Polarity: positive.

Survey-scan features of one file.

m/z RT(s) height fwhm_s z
621.566 1014 6.0e1 7 -
569.533 1014 4.4e1 6 -
393.279 1014 3.8e1 4 -
716.630 1014 3.8e1 4 -
679.639 1014 3.3e1 3 -
572.466 1014 2.9e1 11 -
701.620 1014 2.6e1 7 -
592.536 1015 7.8e1 7 -
590.521 1015 7.2e1 6 1
678.621 1015 6.5e1 6 -
644.560 1015 5.8e1 9 -
647.578 1015 5.4e1 6 -
628.529 1015 5.0e1 5 -
391.266 1015 4.7e1 6 -
536.477 1015 4.5e1 6 -
587.481 1015 3.0e1 6 -
146.981 1015 2.8e1 3 -
533.446 1015 2.5e1 6 -
562.493 1015 6.2e1 11 1
609.571 1015 5.7e1 8 -
688.607 1015 5.6e1 7 -
619.559 1015 5.3e1 4 -
575.484 1015 4.3e1 7 -
522.468 1015 3.7e1 13 -
724.636 1015 3.6e1 5 -
659.582 1015 3.5e1 5 -
627.518 1015 2.7e1 4 -
709.700 1015 1.5e1 5 -
618.542 1016 7.4e1 4 -
610.578 1016 7.2e1 16 -
637.593 1016 5.6e1 4 -
630.553 1016 5.4e1 4 -
702.624 1016 5.1e1 4 -
642.549 1016 4.5e1 9 -
614.511 1016 4.2e1 6 -
581.543 1016 4.0e1 6 -
427.263 1016 3.5e1 4 -
547.458 1016 3.2e1 6 -
564.504 1016 6.3e1 6 -
672.578 1016 5.9e1 4 -
633.552 1016 4.7e1 3 -
710.631 1016 3.9e1 8 -
512.480 1016 3.1e1 6 -
685.583 1016 2.7e1 5 -
146.986 1016 2.7e1 6 -
532.457 1016 2.4e1 3 -
186.149 1016 2.3e1 2 -
170.097 1016 1.6e1 5 -
158.969 1017 3.0e1 3 -
715.625 1017 2.1e1 5 -
707.124 1017 7.4e1 3 -
617.527 1017 4.7e1 10 -
611.475 1017 1.6e1 6 -
957.488 1018 6.4e1 5 -
587.490 1018 2.6e1 5 -
691.653 1018 2.6e1 2 -
709.582 1018 2.3e1 4 -
558.460 1018 2.2e1 3 -
701.606 1018 2.2e1 3 -
443.316 1018 1.8e1 4 -
593.359 1019 3.4e1 4 -
623.475 1019 3.3e1 3 -
961.514 1020 7.3e1 3 -
392.295 1020 6.9e1 5 -
376.303 1020 6.8e1 4 -
193.158 1020 6.4e1 2 1
211.168 1020 4.2e1 5 -
431.303 1020 3.8e1 4 -
209.157 1020 3.4e1 4 -
377.301 1020 1.8e1 4 -
267.167 1020 5.1e1 4 -
361.309 1020 4.6e1 5 -
644.569 1020 3.7e1 3 -
893.427 1020 1.9e1 4 -
955.544 1021 4.1e1 5 -
221.173 1021 3.5e1 2 -
560.481 1021 2.9e1 4 -
579.528 1021 2.8e1 5 -
700.616 1022 3.6e1 3 -
1027.471 1022 2.7e1 6 -
587.483 1022 3.4e1 7 -
779.437 1022 2.5e1 4 -
726.641 1022 1.8e1 3 -
651.610 1023 5.1e1 11 -
933.433 1023 4.8e1 9 -
534.465 1023 3.7e1 3 -
728.622 1023 3.2e1 2 -
523.459 1023 3.1e1 2 -
487.334 1023 2.4e1 6 -
637.475 1023 2.0e1 4 -
660.597 1023 7.8e1 4 -
413.251 1023 6.8e1 9 -
567.524 1023 6.5e1 7 -
623.583 1023 6.4e1 6 -
663.608 1023 5.3e1 8 -
522.462 1023 4.0e1 3 -
613.488 1023 3.9e1 4 -
893.407 1023 3.3e1 3 -
494.435 1023 3.3e1 5 -
508.448 1023 3.3e1 8 -
667.630 1023 2.6e1 5 -
471.312 1023 2.1e1 4 -
124.092 1023 1.5e1 5 -
186.147 1023 1.5e1 5 -
638.599 1024 7.8e1 5 -
690.626 1024 7.7e1 10 -
644.567 1024 6.5e1 2 -
704.645 1024 6.1e1 5 1
567.534 1024 4.2e1 6 -
601.500 1024 3.6e1 9 -
498.460 1024 2.6e1 4 -
514.498 1024 2.4e1 11 -
737.702 1024 1.8e1 4 -
649.583 1024 6.6e1 4 -
524.487 1024 5.6e1 3 1
734.688 1024 4.7e1 5 -
670.575 1024 4.4e1 5 -
687.606 1024 4.1e1 6 -
722.684 1024 3.1e1 6 -
103.965 1024 1.9e1 12 -
642.554 1025 5.9e1 4 -
581.546 1025 5.5e1 5 -
273.158 1025 5.4e1 18 -
526.504 1025 4.2e1 7 -
570.443 1025 2.6e1 6 -
678.621 1025 7.7e1 2 -
633.557 1025 5.5e1 5 -
718.654 1025 4.9e1 4 -
591.517 1025 4.8e1 4 -
716.642 1025 4.8e1 7 -
597.562 1025 4.7e1 5 -
629.527 1025 4.7e1 27 -
229.137 1025 3.4e1 5 -
215.125 1025 3.3e1 6 -
641.536 1025 3.3e1 5 -
853.408 1025 2.9e1 8 -
713.628 1025 2.6e1 9 -
466.400 1025 2.4e1 6 -
554.527 1026 7.2e1 10 -
591.511 1026 6.3e1 4 -
672.589 1026 6.3e1 12 -
577.502 1026 5.8e1 3 -
617.531 1026 5.6e1 8 -
699.583 1026 4.4e1 4 -
129.993 1026 3.5e1 8 -
146.987 1026 3.2e1 5 -
513.480 1026 1.8e1 3 -
197.974 1026 1.5e1 9 -
550.496 1026 8.1e1 21 -
708.469 1026 7.9e1 8 -
538.489 1026 6.4e1 4 -
679.659 1026 4.5e1 3 -
563.500 1026 4.4e1 5 -
537.474 1026 4.1e1 3 -
182.191 1026 3.5e1 12 -
559.461 1026 3.2e1 7 -
304.966 1026 2.6e1 4 -
599.600 1026 2.0e1 5 -
226.946 1027 8.3e1 4 -
635.576 1027 6.5e1 8 -
742.447 1027 6.5e1 6 -
581.535 1027 6.4e1 17 -
656.563 1027 5.6e1 9 -
617.542 1027 5.3e1 8 -
526.497 1027 4.6e1 8 -
569.553 1027 4.2e1 7 -
482.440 1027 2.3e1 6 -
414.245 1027 2.0e1 5 -
355.270 1027 1.9e1 3 -
647.577 1027 6.8e1 6 -
680.623 1027 6.6e1 8 -
709.474 1027 6.2e1 5 -
443.305 1027 5.3e1 7 -
694.440 1027 4.8e1 4 -
583.549 1027 4.5e1 6 -
304.961 1027 3.6e1 5 -
707.525 1027 2.2e1 4 -
265.955 1028 7.5e1 13 -
706.644 1028 6.3e1 9 -
702.632 1028 6.1e1 7 -
565.508 1028 5.8e1 10 -
539.501 1028 3.6e1 5 -
719.634 1028 3.1e1 4 -
685.157 1028 2.9e1 7 -
484.458 1028 2.1e1 4 -
583.457 1028 2.0e1 7 -
800.708 1028 1.6e1 5 -
595.547 1028 6.8e1 11 -
718.669 1028 4.7e1 3 -
689.123 1028 2.3e1 9 -
217.098 1028 1.7e1 7 -
630.550 1029 8.0e1 9 -
621.569 1029 6.5e1 9 -
597.555 1029 5.4e1 4 -
586.486 1029 4.3e1 10 -
701.605 1029 3.6e1 6 -
494.439 1029 3.1e1 3 -
602.523 1029 7.4e1 4 -
631.543 1029 6.7e1 10 -
524.488 1029 5.8e1 4 -
600.512 1029 5.4e1 6 -
698.607 1029 4.9e1 9 -
510.467 1029 4.5e1 7 -
547.451 1029 3.4e1 7 -
756.649 1029 2.7e1 4 -
326.869 1029 2.1e1 7 -
575.479 1030 4.9e1 5 -
708.671 1030 4.9e1 4 -
659.563 1030 4.7e1 4 -
684.154 1030 3.8e1 6 -
535.461 1030 3.5e1 6 -
557.433 1030 2.4e1 4 -
772.682 1030 2.2e1 5 -
860.543 1030 1.6e1 4 -
688.612 1030 7.2e1 12 -
534.472 1030 5.1e1 11 -
487.331 1030 3.6e1 4 -
537.489 1030 3.1e1 4 -
545.446 1030 2.9e1 6 -
740.644 1030 2.6e1 3 -
466.391 1030 2.0e1 4 -
677.621 1031 4.9e1 11 -
611.588 1031 4.8e1 6 -
560.477 1031 4.5e1 3 -
512.484 1031 3.9e1 16 -
671.580 1031 3.7e1 4 -
704.621 1032 6.2e1 6 -
669.558 1032 4.9e1 4 -
613.513 1032 4.1e1 5 -
504.425 1032 1.9e1 5 -
186.144 1032 1.9e1 9 -
576.507 1032 7.9e1 18 -
546.459 1032 4.9e1 7 -
551.501 1032 4.1e1 5 -
859.559 1032 2.5e1 5 -
662.611 1033 8.3e1 7 -
661.587 1033 5.6e1 9 -
642.549 1033 5.6e1 4 -
683.603 1033 4.9e1 5 -
697.587 1033 3.3e1 10 -
506.443 1033 2.8e1 7 -
530.426 1033 2.3e1 5 -
527.503 1033 2.1e1 7 -
607.546 1033 8.2e1 20 -
633.558 1033 7.5e1 3 -
538.496 1033 7.4e1 27 -
628.537 1033 5.9e1 11 -
577.508 1033 5.5e1 10 -
532.449 1033 4.1e1 4 -
738.657 1033 4.0e1 8 -
602.515 1034 7.1e1 6 -
548.484 1034 6.7e1 13 -
595.541 1034 6.6e1 5 -
536.477 1034 6.3e1 3 -
129.992 1034 4.7e1 18 -
487.340 1034 4.7e1 9 -
589.506 1034 4.1e1 3 -
735.650 1034 3.0e1 5 -
685.385 1034 2.5e1 5 -
498.879 1034 2.2e1 9 -
197.970 1034 1.9e1 6 -
660.595 1034 8.2e1 5 -
619.543 1034 7.4e1 8 -
702.624 1034 7.2e1 3 -
692.636 1034 6.9e1 4 -
413.254 1034 5.3e1 5 -
710.627 1034 5.0e1 7 -
601.498 1034 4.7e1 4 -
549.484 1034 4.6e1 8 -
586.499 1034 4.3e1 7 -
623.401 1034 3.9e1 4 -
146.984 1034 3.1e1 23 -
494.440 1034 2.7e1 4 -
609.560 1035 7.8e1 7 -
647.576 1035 7.0e1 4 -
158.968 1035 6.6e1 7 -
526.499 1035 5.3e1 6 -
362.915 1035 3.9e1 13 -
619.406 1035 2.8e1 6 -
466.400 1035 1.6e1 7 -
513.477 1035 1.6e1 8 -
554.531 1035 8.1e1 4 -
659.575 1035 6.7e1 5 -
525.494 1035 3.2e1 3 -
595.553 1036 7.0e1 15 -
631.545 1036 6.4e1 10 -
671.565 1036 5.2e1 8 -
443.303 1036 4.4e1 7 -
508.455 1036 4.1e1 21 -
498.465 1036 2.9e1 7 -
603.518 1036 6.2e1 5 -
656.556 1036 5.6e1 8 -
553.510 1036 5.6e1 19 -
563.491 1036 5.4e1 12 -
643.547 1036 4.9e1 4 -
539.508 1036 3.9e1 4 -
605.871 1036 2.5e1 6 -
355.263 1036 2.1e1 6 -
470.448 1036 1.7e1 8 -
677.611 1037 6.1e1 4 -
488.355 1037 1.7e1 3 -
637.574 1037 6.8e1 6 -
430.891 1037 6.0e1 13 -
645.556 1037 5.9e1 7 -
591.527 1037 5.7e1 5 -
669.568 1037 4.8e1 6 -
561.476 1037 4.8e1 22 -
601.508 1037 4.4e1 3 -
687.606 1037 4.3e1 4 -
531.376 1037 4.2e1 5 -
584.588 1037 2.7e1 4 -
492.413 1037 2.6e1 7 -
658.568 1038 7.8e1 5 -
621.573 1038 6.8e1 5 -
574.489 1038 6.0e1 22 -
617.528 1038 5.8e1 10 -
579.521 1038 5.6e1 8 -
700.618 1038 4.4e1 5 -
537.479 1038 4.2e1 8 -
587.496 1038 3.0e1 3 -
500.484 1038 1.7e1 3 -
103.962 1038 1.5e1 7 -
540.514 1038 7.9e1 17 -
609.570 1038 7.1e1 6 -
524.483 1038 6.1e1 15 -
512.490 1038 3.5e1 7 -
571.444 1038 3.1e1 8 -
739.647 1038 2.8e1 7 -
627.500 1038 2.6e1 5 -
491.407 1038 1.6e1 6 -
538.505 1039 7.2e1 5 -
548.473 1039 6.8e1 12 -
144.985 1039 6.2e1 16 -
536.483 1039 6.0e1 7 -
539.491 1039 4.1e1 8 -
102.095 1039 3.4e1 6 -
521.450 1039 3.2e1 4 -
700.484 1039 2.9e1 6 -
484.459 1039 2.2e1 4 -
326.871 1039 2.2e1 7 -
562.493 1039 8.0e1 17 -
616.531 1039 7.5e1 8 -
567.515 1039 5.2e1 5 -
714.626 1039 4.9e1 6 -
533.444 1039 3.4e1 18 -
570.443 1039 2.9e1 7 -
537.888 1039 2.2e1 5 -
623.563 1040 8.3e1 6 -
686.475 1040 5.2e1 6 -
273.163 1040 5.0e1 6 -
653.635 1040 3.8e1 4 -
573.467 1040 3.6e1 4 -
229.132 1040 3.5e1 5 -
558.466 1040 3.1e1 13 -
541.528 1040 2.9e1 7 -
124.089 1040 1.7e1 5 -
581.551 1040 5.8e1 6 -
722.648 1040 4.6e1 4 -
685.580 1040 3.9e1 10 -
613.492 1040 3.6e1 7 -
493.422 1040 2.3e1 3 -
554.530 1041 8.3e1 8 -
510.473 1041 4.8e1 5 -
546.462 1041 4.1e1 2 -
601.495 1041 3.9e1 4 -
744.672 1041 3.6e1 7 -
304.962 1041 3.2e1 8 -
566.852 1041 3.2e1 6 -
692.635 1041 8.0e1 7 -
822.488 1041 7.5e1 6 -
629.529 1041 5.8e1 15 -
430.891 1041 5.8e1 7 -
597.570 1041 3.7e1 8 -
215.121 1041 3.0e1 6 -
675.491 1041 2.5e1 3 -
847.606 1041 1.8e1 3 -
562.498 1042 7.8e1 6 -
593.534 1042 6.6e1 6 -
663.603 1042 6.3e1 8 -
734.693 1042 4.8e1 6 -
534.469 1042 4.4e1 4 -
487.346 1042 3.6e1 3 -
762.676 1042 3.3e1 2 -
525.481 1042 3.1e1 8 -
197.972 1042 2.1e1 7 -
751.466 1042 1.6e1 4 -
652.610 1042 8.1e1 4 -
680.607 1042 7.1e1 5 -
595.556 1042 7.0e1 5 -
718.653 1042 5.6e1 6 -
613.507 1042 3.7e1 5 -
433.310 1042 2.6e1 10 -
754.677 1042 2.5e1 6 -
508.897 1042 1.6e1 5 -
649.592 1043 7.8e1 17 -
633.566 1043 7.1e1 13 -
273.158 1043 4.7e1 10 -
421.314 1043 4.6e1 8 -
542.517 1043 3.6e1 4 -
585.460 1043 3.2e1 2 -
